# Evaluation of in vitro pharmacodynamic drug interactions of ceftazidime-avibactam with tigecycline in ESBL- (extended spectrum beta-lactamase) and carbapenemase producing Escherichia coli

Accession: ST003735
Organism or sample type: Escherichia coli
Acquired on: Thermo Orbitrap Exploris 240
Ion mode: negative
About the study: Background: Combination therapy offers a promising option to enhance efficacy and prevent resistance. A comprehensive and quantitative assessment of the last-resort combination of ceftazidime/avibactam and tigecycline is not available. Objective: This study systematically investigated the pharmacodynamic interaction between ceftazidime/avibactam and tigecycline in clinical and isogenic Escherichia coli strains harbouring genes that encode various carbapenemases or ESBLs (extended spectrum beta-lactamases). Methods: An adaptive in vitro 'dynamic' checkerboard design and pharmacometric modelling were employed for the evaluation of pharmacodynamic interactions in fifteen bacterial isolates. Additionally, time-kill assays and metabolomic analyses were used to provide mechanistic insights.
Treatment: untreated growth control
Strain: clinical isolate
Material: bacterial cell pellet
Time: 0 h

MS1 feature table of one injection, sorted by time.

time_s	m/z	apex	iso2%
202	99.009	1.4e6	-
202	106.041	7.1e5	-
202	151.026	1.1e5	-
205	141.017	1.2e6	-
205	132.868	6.8e5	-
205	162.042	1.6e5	-
206	106.041	8.6e5	-
206	65.015	2.9e5	-
206	171.068	8.1e4	-
207	275.104	3.1e5	-
207	190.055	2.0e5	6
207	330.204	1.6e5	-
209	232.925	9.3e4	-
209	167.837	4.8e5	-
210	132.868	6.7e5	-
210	151.026	3.3e5	-
211	208.935	1.2e5	-
211	61.018	2.1e6	-
211	155.002	4.7e5	-
211	65.015	2.7e5	-
211	116.929	2.2e5	-
212	106.041	6.3e5	-
212	73.030	1.1e6	-
212	172.958	1.3e5	-
215	167.837	3.4e5	-
215	325.166	8.7e4	-
216	141.017	1.4e6	-
216	132.868	6.2e5	-
216	65.015	3.6e5	-
216	73.030	1.1e6	-
216	136.863	1.5e5	-
221	73.030	1.2e6	-
221	141.017	1.2e6	-
221	61.018	2.2e6	-
221	151.022	1.0e5	-
223	151.001	8.6e4	-
223	61.018	2.2e6	-
223	65.015	6.5e5	-
223	83.025	6.1e5	-
223	109.041	4.1e5	-
223	107.036	3.2e5	-
223	91.030	3.0e5	-
223	145.052	2.9e5	-
223	152.023	2.6e5	-
223	132.057	2.3e5	-
223	124.052	1.6e5	-
223	130.041	1.5e5	-
223	171.068	1.5e5	-
223	120.057	1.4e5	-
223	118.041	1.3e5	-
223	157.052	1.2e5	-
223	92.026	1.2e5	-
223	123.057	1.1e5	-
223	131.037	1.1e5	-
223	133.052	1.0e5	-
223	159.067	9.3e4	-
223	82.030	8.4e4	-
223	122.036	7.9e4	-
224	250.952	2.3e5	-
224	700.486	1.2e5	-
224	153.031	8.8e4	-
224	326.045	8.3e4	-
224	151.051	8.2e4	-
225	61.018	2.2e6	-
225	248.925	1.5e5	-
225	179.035	1.3e5	-
225	393.154	1.1e5	-
225	364.982	8.6e4	-
226	155.002	4.5e5	-
226	151.022	1.3e5	-
226	151.029	1.1e5	-
226	169.062	8.5e4	-
226	304.115	3.5e5	-
227	151.052	1.0e5	-
227	61.018	2.2e6	-
227	341.016	2.9e5	-
227	303.060	9.3e4	-
228	325.042	7.0e5	-
228	214.022	5.1e5	-
228	250.923	1.1e5	-
228	158.939	8.7e4	-
229	152.023	3.1e5	-
229	182.032	8.7e4	-
229	108.020	2.9e5	-
229	208.985	8.6e4	-
231	61.018	2.1e6	-
231	106.041	6.7e5	-
231	151.001	9.3e4	-
232	236.004	2.6e5	-
232	196.011	1.3e5	-
232	147.066	8.8e4	-
233	141.017	1.2e6	-
233	186.114	1.2e5	-
234	179.038	1.2e5	-
235	61.018	2.1e6	-
235	348.160	1.2e5	-
236	61.018	2.2e6	-
236	132.868	5.5e5	-
236	171.068	9.0e4	-
237	65.015	2.8e5	-
237	61.018	2.1e6	-
237	106.041	6.1e5	-
238	61.018	2.0e6	-
238	73.030	1.2e6	-
239	61.018	2.1e6	-
241	85.030	1.5e5	-
241	208.935	8.6e4	-
242	687.980	9.2e4	-
242	65.015	3.4e5	-
242	109.041	1.4e5	-
242	107.036	9.4e4	-
242	132.057	8.8e4	-
242	145.052	7.9e4	-
243	141.017	1.2e6	-
244	326.209	1.6e5	-
244	136.863	1.4e5	-
244	61.018	2.1e6	-
245	227.104	2.6e5	-
245	316.188	1.5e5	-
246	73.030	1.1e6	-
246	146.966	6.1e5	-
248	61.018	2.1e6	-
248	87.009	6.7e5	-
248	132.868	5.4e5	-
248	259.130	2.7e5	-
248	194.906	2.6e5	-
249	73.030	1.1e6	-
250	155.002	4.6e5	-
250	329.153	1.1e5	-
251	236.953	9.3e4	-
252	283.069	1.6e5	-
254	106.041	1.7e6	-
254	65.015	3.8e5	-
254	109.041	1.7e5	-
254	145.052	1.2e5	-
254	107.036	9.8e4	-
254	132.057	9.3e4	-
255	177.079	9.8e4	-
257	141.017	1.3e6	-
257	136.863	1.5e5	-
257	132.868	5.5e5	-
257	133.992	1.0e5	-
257	304.979	1.0e5	-
259	61.018	2.1e6	-
261	169.089	1.2e5	-
262	217.018	1.5e5	-
263	267.074	2.1e6	-
264	330.070	8.8e4	-
264	61.018	2.1e6	-
264	85.030	1.4e5	-
266	65.015	2.5e5	-
267	61.018	2.1e6	-
267	141.017	1.3e6	-
269	262.128	8.2e4	-
269	61.018	2.1e6	-
271	65.015	3.1e5	-
271	106.041	2.3e5	-
272	73.030	4.8e5	-
272	141.017	1.3e6	-
272	261.125	5.5e5	-
273	106.041	7.9e5	-
273	156.991	3.6e5	-
273	241.120	2.7e5	-
274	132.868	6.5e5	-
274	259.076	3.1e5	-
274	136.863	1.7e5	-
275	179.038	9.6e4	-
276	106.041	5.4e5	-
276	65.015	3.5e5	-
277	169.089	1.4e5	-
278	61.018	2.0e6	-
279	137.105	1.9e6	-
279	146.966	9.7e5	-
279	65.015	2.7e5	-
280	141.017	1.4e6	-
280	180.924	1.6e5	-
281	136.863	2.0e5	-
281	137.105	1.9e6	-
281	73.030	7.2e5	-
282	141.017	1.5e6	-
282	170.833	4.5e5	-
282	179.038	1.0e5	-
284	170.833	4.8e5	-
284	174.829	9.8e4	-
287	73.030	9.1e5	-
287	106.041	1.7e5	-
287	61.018	2.0e6	-
287	115.040	2.5e5	-
288	134.865	4.7e5	-
289	141.017	1.5e6	-
289	73.030	9.2e5	-
289	106.041	2.7e5	-
289	65.015	2.6e5	-
290	132.868	9.3e5	-
291	165.075	2.6e5	-
292	146.966	1.8e6	-
292	136.863	2.3e5	-
292	170.061	1.2e5	-
293	150.042	5.8e5	-
293	134.865	5.1e5	-
294	228.051	1.1e5	-
294	170.121	9.9e4	-
294	170.096	2.8e5	-
294	241.120	1.4e5	-
295	61.018	2.3e6	-
295	132.868	9.5e5	-
295	136.863	2.4e5	-
295	222.044	2.1e5	-
295	268.178	1.3e5	-
296	170.122	2.2e5	-
296	376.154	2.1e5	-
296	106.041	1.5e5	-
296	373.127	1.3e5	-
296	271.044	9.7e4	-
296	170.100	9.0e4	-
297	363.174	5.9e5	-
297	255.070	4.1e5	-
297	379.148	3.1e5	11
297	357.153	1.9e5	-
297	147.045	2.8e5	-
297	282.252	1.8e5	-
298	169.089	1.7e6	-
298	153.065	1.4e6	-
298	171.089	1.7e5	-
298	355.188	1.3e5	-
298	328.081	9.3e4	-
298	445.177	8.3e4	-
298	308.127	8.3e4	-
299	252.095	6.5e5	-
299	337.089	2.8e5	-
299	344.058	1.3e5	58
299	246.075	1.3e5	-
299	106.041	2.1e5	-
299	312.104	1.8e5	-
300	227.104	1.1e6	-
300	290.100	3.4e5	-
300	268.069	2.7e5	-
300	305.956	2.2e5	53
300	423.182	8.4e4	-
300	346.027	8.1e4	-
301	303.959	1.7e5	-
303	171.095	8.9e5	-
303	330.186	1.1e5	-
304	61.018	2.2e6	-
306	170.833	1.1e6	-
307	61.018	2.1e6	-
307	73.030	8.1e5	-
309	146.966	2.2e6	-
309	281.249	9.6e5	-
309	164.072	1.0e6	-
309	243.062	5.0e5	-
311	223.799	1.9e5	-
311	306.058	9.3e4	-
311	141.017	1.4e6	-
311	170.833	1.0e6	-
312	267.233	2.3e5	-
312	225.796	1.1e5	-
312	179.038	9.8e4	-
312	288.077	8.5e4	-
313	61.018	2.1e6	-
313	136.101	9.3e5	-
313	212.091	3.2e5	-
313	297.198	2.5e5	-
313	233.093	9.1e4	-
313	357.207	8.5e4	22
314	343.166	2.0e5	-
314	136.863	1.6e5	-
314	221.801	1.6e5	-
314	313.172	1.4e5	-
314	306.155	1.3e5	-
314	272.099	1.1e5	-
314	350.190	9.4e4	-
314	141.017	1.4e6	-
314	73.030	7.2e5	-
314	228.065	1.3e5	-
315	170.833	1.1e6	-
315	219.108	7.8e5	-
315	235.082	2.7e5	-
315	290.181	2.4e5	-
315	279.116	2.3e5	-
315	316.079	1.1e5	-
315	201.848	9.6e4	-
315	235.954	9.2e4	-
315	336.149	8.5e4	-
316	132.868	6.2e5	-
316	295.094	1.4e5	-
316	272.969	9.5e4	-
316	73.030	7.1e5	-
316	137.102	1.6e5	-
317	131.091	4.9e5	-
317	164.058	2.4e5	-
318	179.038	9.6e4	-
319	61.018	2.1e6	-
319	170.833	1.1e6	-
319	61.018	2.1e6	-
321	132.868	6.3e5	-
321	195.855	6.1e5	-
321	176.826	8.2e4	-
321	61.018	2.2e6	-
321	141.017	1.7e6	-
322	61.018	2.1e6	-
324	61.018	2.1e6	-
324	156.991	4.2e5	-
326	61.018	2.0e6	-
326	146.966	2.0e6	-
326	174.827	1.5e5	-
327	132.868	5.4e5	-
327	180.924	1.4e5	-
327	176.826	1.1e5	-
327	141.017	1.6e6	-
327	199.851	1.8e5	-
328	61.018	2.1e6	-
328	170.833	1.7e6	-
329	168.836	1.1e6	-
329	195.855	9.0e5	-
329	172.830	8.4e5	39
329	132.868	5.4e5	-
329	199.849	3.0e5	-
330	141.017	1.6e6	-
330	197.852	1.1e6	-
330	274.093	6.5e5	-
330	337.089	5.1e5	4
331	201.848	1.9e5	-
332	134.865	2.7e5	-
333	227.140	7.6e5	-
334	209.949	4.0e5	-
334	61.018	2.1e6	-
334	141.017	1.5e6	-
335	132.868	5.2e5	-
339	170.833	1.8e6	-
339	172.832	2.0e5	-
339	176.826	1.2e5	-
339	136.101	7.4e5	-
339	357.207	1.1e5	-
339	290.181	9.3e4	-
340	61.018	2.1e6	-
340	222.082	2.0e5	-
340	297.198	1.8e5	-
340	313.172	1.1e5	-
341	295.094	1.7e5	-
341	239.988	1.1e5	-
341	111.020	3.4e5	-
341	155.010	2.8e5	-
341	270.972	1.1e5	-
342	136.101	8.4e5	-
342	219.108	7.2e5	-
342	134.865	3.0e5	-
342	235.082	2.7e5	-
342	279.116	2.7e5	-
342	212.091	1.6e5	-
342	343.166	1.3e5	-
342	179.038	1.1e5	-
342	281.099	1.0e5	-
342	61.018	2.2e6	-
342	170.833	1.7e6	-
342	136.108	1.5e5	25
342	137.108	1.3e5	-
342	272.969	1.1e5	-
344	162.940	8.4e4	-
344	132.868	5.7e5	-
348	61.018	2.1e6	-
348	141.017	1.8e6	-
349	136.863	1.6e5	-
349	225.088	9.7e4	-
350	296.074	9.1e5	2
350	156.991	5.6e5	-
350	269.055	3.1e5	33
352	61.018	2.1e6	-
352	180.924	1.8e5	-
353	136.863	1.6e5	-
354	233.078	3.5e5	-
354	143.046	1.2e5	-
355	132.868	6.2e5	-
355	156.991	5.9e5	-
356	61.018	2.1e6	-
356	141.017	1.8e6	-
357	343.166	8.8e4	-
357	236.971	8.2e4	-
357	61.018	2.0e6	-
357	234.976	2.0e5	-
357	236.106	1.1e5	-
359	61.018	2.0e6	-
359	102.056	2.2e5	-
359	302.162	7.9e4	-
359	227.104	1.2e5	-
360	176.093	2.2e6	1
360	179.038	9.7e4	-
361	201.026	2.3e6	13
361	217.003	1.5e6	-
361	213.125	1.7e5	-
361	360.119	1.1e5	-
362	61.018	2.1e6	-
362	132.868	6.3e5	-
362	134.866	1.8e5	-
362	156.991	6.1e5	-
362	134.865	3.1e5	-
362	136.863	1.6e5	-
362	133.051	1.1e5	-
362	180.042	9.5e4	-
362	179.038	8.0e4	-
